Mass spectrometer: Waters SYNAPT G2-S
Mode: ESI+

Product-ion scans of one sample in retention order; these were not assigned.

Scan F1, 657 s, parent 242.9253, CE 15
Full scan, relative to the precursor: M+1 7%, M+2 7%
strong (>30%): 159.096 188.121 191.991 122.083 160.058 173.807 229.088 136.053 201.073 226.075 195.985 185.120 211.057 117.060 173.116 185.082 124.086 157.064

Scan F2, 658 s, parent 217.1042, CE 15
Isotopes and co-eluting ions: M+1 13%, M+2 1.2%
strong (>30%): 177.141 147.094 160.111 193.994 177.116 174.103 193.041 160.087 191.088 159.088 144.085 155.084 161.098
medium (5-30%): 178.124 133.074 136.022 186.078 135.091

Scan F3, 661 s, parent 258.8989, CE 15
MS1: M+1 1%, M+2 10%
strong (>30%): 239.881 241.178 172.115 130.050 154.971 225.129 173.089 236.087 219.900 172.086 171.076 162.106 178.084 215.149 219.124
medium (5-30%): 157.110 162.973 243.129

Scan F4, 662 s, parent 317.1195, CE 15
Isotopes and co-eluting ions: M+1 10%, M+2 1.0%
strong (>30%): 317.121
medium (5-30%): 261.136 276.216 105.055 259.119 179.157 262.170 180.070 225.123 192.068

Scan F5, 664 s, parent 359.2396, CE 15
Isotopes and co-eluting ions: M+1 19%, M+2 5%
strong (>30%): 359.240
medium (5-30%): 338.975 224.028 295.350 291.874 291.130 261.245 234.237 192.083 337.283 120.117 346.905 180.960 327.029 352.042 130.929 268.304 319.734

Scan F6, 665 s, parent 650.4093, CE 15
strong (>30%): 650.410
medium (5-30%): 581.629 492.255 174.937 454.480 296.326 360.901 584.157 403.900 450.923 361.155 498.932 193.034 316.846 585.374 421.291 242.894 242.925

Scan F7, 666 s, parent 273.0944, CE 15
strong (>30%): 138.106 230.115 216.102 230.141 200.141 120.053 198.130 136.090 163.980 188.144 192.141 124.085 157.085 184.111 216.137 196.108 249.207 176.099

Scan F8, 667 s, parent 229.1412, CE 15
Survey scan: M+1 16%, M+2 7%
strong (>30%): 121.077 159.090 190.112 145.077 156.067 173.068 188.079 215.754 161.084 173.084 185.105 146.080 147.092

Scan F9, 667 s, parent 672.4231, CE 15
strong (>30%): 356.971 490.020 594.008 637.872 386.912 248.871 372.938 536.835 150.928 232.901 274.870 383.013 401.095 122.925 250.023 272.019 442.795 157.842

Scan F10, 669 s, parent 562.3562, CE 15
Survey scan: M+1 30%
strong (>30%): 288.045 263.324 562.353 403.472 324.221 425.017 215.871 423.199 430.149 216.835 177.016 298.852 360.922 236.729 423.939 555.778 405.109 462.360

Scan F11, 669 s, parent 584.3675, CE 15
strong (>30%): 554.368 315.932 527.331 192.095 341.154 410.303 263.994 340.801 505.454 527.451 255.973 224.025 295.344
medium (5-30%): 263.045 140.051 277.120 309.186 395.936

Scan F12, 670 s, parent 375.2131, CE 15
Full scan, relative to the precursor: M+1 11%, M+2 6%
strong (>30%): 247.743 132.077 375.214 174.090 135.090 294.174 106.020 310.239 171.116 203.175 157.168 280.932 316.105

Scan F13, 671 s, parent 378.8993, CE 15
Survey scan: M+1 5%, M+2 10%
strong (>30%): 321.170 335.658 181.171 243.124 324.244 242.926 257.139 210.112

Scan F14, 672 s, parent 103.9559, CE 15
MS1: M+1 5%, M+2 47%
strong (>30%): 101.654 100.350

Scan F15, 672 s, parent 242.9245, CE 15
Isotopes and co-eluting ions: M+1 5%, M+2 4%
strong (>30%): 167.072 146.082 172.112 144.056 236.777 175.130 188.115 177.097 108.082 160.114 161.852 186.211 207.799 185.040 130.063 188.225

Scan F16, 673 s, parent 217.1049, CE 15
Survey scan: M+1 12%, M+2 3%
strong (>30%): 175.986 149.123 146.096 167.075 162.089 125.083 160.087 173.080 145.067 120.081 130.060 189.138 177.137 189.116

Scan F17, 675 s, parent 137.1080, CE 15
strong (>30%): 135.095 137.106

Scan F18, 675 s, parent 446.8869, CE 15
strong (>30%): 433.844 330.915 174.936 106.952 126.974 142.949 120.001 133.065 133.079 232.966

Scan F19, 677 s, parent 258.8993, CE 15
strong (>30%): 244.147 161.134 173.126 222.282 200.119 161.105
medium (5-30%): 159.066 134.835 158.967 202.970 122.058 242.128

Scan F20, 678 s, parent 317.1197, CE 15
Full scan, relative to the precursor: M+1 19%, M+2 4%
strong (>30%): 317.117
medium (5-30%): 160.087 213.097 148.103 130.064 214.041 301.895 145.077 174.971 184.891

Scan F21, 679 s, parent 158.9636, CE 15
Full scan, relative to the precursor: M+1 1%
strong (>30%): 115.055 135.092 142.067 147.074 116.061 144.071 146.072 124.060 132.080

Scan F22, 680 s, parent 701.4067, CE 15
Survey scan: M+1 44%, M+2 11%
strong (>30%): 701.403
medium (5-30%): 617.102 325.372 445.191 158.961 271.912 261.068 483.136 122.924 596.547 266.994 372.755 583.288 637.519 436.724 507.175 554.262 621.239

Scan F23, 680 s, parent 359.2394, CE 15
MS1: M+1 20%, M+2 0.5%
strong (>30%): 359.239
medium (5-30%): 224.061 328.719 300.123 316.992 299.698 161.192 246.142 346.947
weak (<5%): 224.029 133.076 228.865 315.142

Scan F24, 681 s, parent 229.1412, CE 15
strong (>30%): 174.064 144.083 120.079 229.141 132.081 168.887 188.111 149.083 175.121 177.143 156.068 133.077 169.075 148.085 186.124 127.087

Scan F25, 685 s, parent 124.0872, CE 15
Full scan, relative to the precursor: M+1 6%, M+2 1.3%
strong (>30%): 124.085 121.164
medium (5-30%): 112.862 105.138 102.002 114.004 116.899

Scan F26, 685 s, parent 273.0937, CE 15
strong (>30%): 190.155 176.095 184.114 146.068 176.081 172.112 267.303 186.106 186.120 155.085 221.260 268.215 108.845 178.134 105.884 271.059 123.952 243.279

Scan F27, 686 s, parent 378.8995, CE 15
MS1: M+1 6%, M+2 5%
strong (>30%): 177.190 274.781 359.792 257.153 336.190 124.085 311.080 176.925 367.143 160.899 264.324

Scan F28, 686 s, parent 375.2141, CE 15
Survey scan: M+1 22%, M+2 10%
strong (>30%): 329.196 148.091 132.079 243.033 268.870 240.005 106.949 302.187

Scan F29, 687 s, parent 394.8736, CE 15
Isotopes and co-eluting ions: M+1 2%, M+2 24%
strong (>30%): 230.105 322.312 357.144 344.334 190.161 242.127 303.230 315.924 336.274

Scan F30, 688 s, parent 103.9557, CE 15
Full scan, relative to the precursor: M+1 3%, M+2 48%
strong (>30%): 101.713

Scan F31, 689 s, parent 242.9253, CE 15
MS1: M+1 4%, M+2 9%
strong (>30%): 187.092 132.081 203.127 134.099 202.137 203.106 145.961 229.104 200.128 148.087 148.978 177.159 115.845 215.110
medium (5-30%): 146.061

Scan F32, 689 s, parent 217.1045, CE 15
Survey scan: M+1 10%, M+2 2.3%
strong (>30%): 217.104 115.054 130.064 142.062
medium (5-30%): 155.085 108.046 155.017 204.081 137.945 159.085 163.031 132.062 176.102 119.070 131.976 135.093 171.102 187.124

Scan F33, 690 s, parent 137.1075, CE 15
strong (>30%): 137.106

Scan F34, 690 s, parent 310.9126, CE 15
strong (>30%): 202.131 232.165 159.115 145.102 213.115 197.245 270.159 158.092
medium (5-30%): 185.112 260.132

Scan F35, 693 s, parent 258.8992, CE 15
strong (>30%): 130.063 242.161 158.096 202.092 228.130 108.080 186.099 170.071 147.094 154.075 133.064 178.093 106.071 143.070 176.122 176.990

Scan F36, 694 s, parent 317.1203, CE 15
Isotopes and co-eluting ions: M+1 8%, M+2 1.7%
strong (>30%): 317.116 184.983 247.109 179.150
medium (5-30%): 193.082 271.117

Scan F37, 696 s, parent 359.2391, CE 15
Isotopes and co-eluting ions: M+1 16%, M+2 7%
strong (>30%): 359.239
medium (5-30%): 261.111 163.076 165.824 186.074 225.110 120.953 345.865 166.019 300.349 224.029 329.140 183.845 317.763 122.056 199.878 325.155 339.356

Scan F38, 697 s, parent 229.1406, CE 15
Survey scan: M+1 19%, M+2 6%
strong (>30%): 172.076 147.098 213.112 142.088 161.094 188.145 182.201 123.138 112.032 189.124 229.138 118.059 202.112 186.126 111.151 135.104 176.133 200.118

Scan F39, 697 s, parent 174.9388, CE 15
strong (>30%): 148.076 145.074 106.068 136.022 137.083 159.093 164.037 161.101 147.065
medium (5-30%): 148.110 134.073 147.094 144.082 117.057 135.014 132.081 145.020 131.077

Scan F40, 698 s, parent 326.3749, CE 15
strong (>30%): 326.373 237.251 312.322 189.024 134.976 255.173
medium (5-30%): 183.867 148.091

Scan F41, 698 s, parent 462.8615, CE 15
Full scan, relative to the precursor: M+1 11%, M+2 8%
strong (>30%): 186.915 403.377 122.923 418.446 242.929 355.165 402.982 408.728

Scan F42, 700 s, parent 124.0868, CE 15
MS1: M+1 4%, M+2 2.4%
strong (>30%): 124.089 102.996
medium (5-30%): 102.955 122.086 109.059

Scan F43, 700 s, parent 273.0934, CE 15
strong (>30%): 174.103 202.109 267.314 273.091 109.078 106.032 224.903 245.200 163.101 156.080 232.963

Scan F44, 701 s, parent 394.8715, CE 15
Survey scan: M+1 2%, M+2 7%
strong (>30%): 391.034 295.344 190.105 169.945 186.921 358.148 122.924 357.151 251.046 259.131 124.921 317.838 349.226 250.784
medium (5-30%): 267.161 377.258 266.828

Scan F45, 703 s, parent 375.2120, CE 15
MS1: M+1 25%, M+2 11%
strong (>30%): 296.210 133.065 193.081 264.126 287.889 244.144 304.176

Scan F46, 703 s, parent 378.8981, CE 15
strong (>30%): 223.012 128.954 133.161 313.915 198.059 220.073 307.179 125.996 242.259
medium (5-30%): 179.062 339.187 339.157

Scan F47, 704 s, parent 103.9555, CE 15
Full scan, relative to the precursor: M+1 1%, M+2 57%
strong (>30%): 103.404

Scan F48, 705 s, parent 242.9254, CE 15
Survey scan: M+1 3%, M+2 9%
strong (>30%): 184.091 211.116 226.156 227.137 203.158 225.165 172.083 186.104 203.139 135.059 209.072 140.021 232.213 161.035 188.090

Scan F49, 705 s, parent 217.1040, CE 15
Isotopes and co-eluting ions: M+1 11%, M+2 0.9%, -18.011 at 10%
strong (>30%): 162.103 217.107 176.118 177.081 172.109 189.124 130.060 143.070 122.084 128.063 200.092 147.092
medium (5-30%): 160.096

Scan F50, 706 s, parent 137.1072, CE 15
strong (>30%): 121.087

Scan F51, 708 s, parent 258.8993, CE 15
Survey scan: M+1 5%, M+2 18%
strong (>30%): 200.142 255.921 136.090 188.141 198.217 159.090 145.086 119.087 133.092 249.162 167.055 179.118 183.912 254.953 157.073 187.033 219.187 126.914

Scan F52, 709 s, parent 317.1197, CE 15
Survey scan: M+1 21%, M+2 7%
strong (>30%): 294.155 317.122 309.076 122.099 188.129 145.075 105.069 215.152 224.101 296.739 150.102

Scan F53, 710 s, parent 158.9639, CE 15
strong (>30%): 118.066 130.069 120.081 117.069 122.071 143.074 118.038 121.081

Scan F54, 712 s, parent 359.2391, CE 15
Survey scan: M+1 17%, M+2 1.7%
strong (>30%): 359.244 359.235 299.757
medium (5-30%): 268.926 289.756 315.146 334.861 114.854 214.825 304.073 341.830 357.221 218.780 176.111 301.305 292.770 219.100 302.225

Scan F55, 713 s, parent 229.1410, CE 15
strong (>30%): 132.083 131.060 172.084 146.074 174.126 197.104
medium (5-30%): 171.064 100.960 146.099 227.075 195.149 130.065 149.043

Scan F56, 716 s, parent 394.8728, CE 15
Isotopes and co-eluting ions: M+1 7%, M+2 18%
strong (>30%): 388.195 291.271 165.132 343.000 270.185 227.094 374.107 327.188 329.369 348.071 234.186 248.992 385.684 122.924 202.993 352.215 184.025 368.741

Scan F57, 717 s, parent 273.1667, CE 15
strong (>30%): 174.105 273.164 229.172 134.099 201.048 206.021 180.084 173.083 196.114
medium (5-30%): 147.969 157.088 170.097 132.103 137.974 190.140 209.109 180.076

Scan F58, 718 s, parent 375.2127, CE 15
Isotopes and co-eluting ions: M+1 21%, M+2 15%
strong (>30%): 129.980 220.112 148.097 304.100 213.136 362.934 334.159 263.280 288.183 231.765 148.089 189.024 255.232 356.326

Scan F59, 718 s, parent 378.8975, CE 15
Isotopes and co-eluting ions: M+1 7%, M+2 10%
strong (>30%): 272.899 105.970 225.008 309.135 330.779 331.857 251.108 286.151 355.241 177.004

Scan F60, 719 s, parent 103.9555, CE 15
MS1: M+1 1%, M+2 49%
strong (>30%): 100.471

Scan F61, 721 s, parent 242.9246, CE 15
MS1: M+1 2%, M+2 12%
strong (>30%): 188.112 167.076 150.104 124.087 144.060 218.163 148.091 212.143 161.111 187.120 172.111
medium (5-30%): 158.096 159.062 213.127 142.075 134.077 187.098 135.092

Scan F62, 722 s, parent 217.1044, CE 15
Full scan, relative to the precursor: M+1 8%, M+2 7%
strong (>30%): 105.043 144.079 172.073 151.106 173.095 160.100 115.051 217.104 177.116
medium (5-30%): 177.136

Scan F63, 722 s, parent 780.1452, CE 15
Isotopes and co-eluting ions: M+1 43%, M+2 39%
strong (>30%): 780.155 122.926
medium (5-30%): 258.903 416.911 565.245 189.835 198.956 284.940 305.015 172.960 625.438 329.139 352.738 650.385 205.025 438.845 522.090 341.039

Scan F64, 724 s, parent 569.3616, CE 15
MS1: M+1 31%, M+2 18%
strong (>30%): 569.354 569.366 488.414
medium (5-30%): 187.107 477.731 474.897 467.357 246.060 461.399 512.583 211.764 422.827 196.982 272.296 316.215 485.795 242.868 395.228

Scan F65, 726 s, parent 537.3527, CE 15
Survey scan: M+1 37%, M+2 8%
strong (>30%): 187.073 281.050 158.965 124.927 423.458 471.148 112.896 283.070 303.727 122.924 309.887

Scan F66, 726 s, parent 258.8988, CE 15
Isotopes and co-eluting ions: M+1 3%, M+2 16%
strong (>30%): 184.101 204.151 245.111 175.110 200.126 188.099 200.140 202.131 203.115 154.967

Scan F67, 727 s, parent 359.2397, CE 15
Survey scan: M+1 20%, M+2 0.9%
strong (>30%): 359.239
medium (5-30%): 135.929 312.940 261.196 329.782 347.191 155.914 237.283 347.851 313.200 249.148 311.758 316.270 332.906 265.935 235.172 252.207 330.771

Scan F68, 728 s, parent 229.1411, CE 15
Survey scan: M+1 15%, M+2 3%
strong (>30%): 229.142 132.084 174.137 110.082 142.084
medium (5-30%): 159.093 145.073 161.103 182.156 161.075 146.099 174.127 185.096 198.105 124.076 158.944 188.117 212.093

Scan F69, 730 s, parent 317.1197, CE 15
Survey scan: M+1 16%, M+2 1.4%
strong (>30%): 317.119 232.075
medium (5-30%): 262.111 220.075 299.189 299.109 273.278 184.886 273.979

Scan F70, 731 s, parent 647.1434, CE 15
strong (>30%): 616.352 275.882 174.936 546.417 263.961 258.873 619.410 214.748 603.409
medium (5-30%): 360.952 605.992 206.997 240.230 274.874 514.722 309.978

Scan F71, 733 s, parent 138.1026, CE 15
strong (>30%): 108.080

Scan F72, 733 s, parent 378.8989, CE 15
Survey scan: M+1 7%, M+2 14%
strong (>30%): 215.017 359.677 181.121 200.197 289.927 320.259 176.100 285.865 341.012 198.132 341.210 186.915
medium (5-30%): 196.003 297.125

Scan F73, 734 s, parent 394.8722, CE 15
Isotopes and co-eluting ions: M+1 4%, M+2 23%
strong (>30%): 378.031 303.943 361.283 312.931 334.981 361.183 354.364 210.009

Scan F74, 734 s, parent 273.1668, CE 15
strong (>30%): 273.166 196.115 123.059 180.061 150.096 170.082 133.078 192.077 258.114 174.098 200.093 121.080 133.057
medium (5-30%): 129.008 148.084 176.140 156.057 181.090
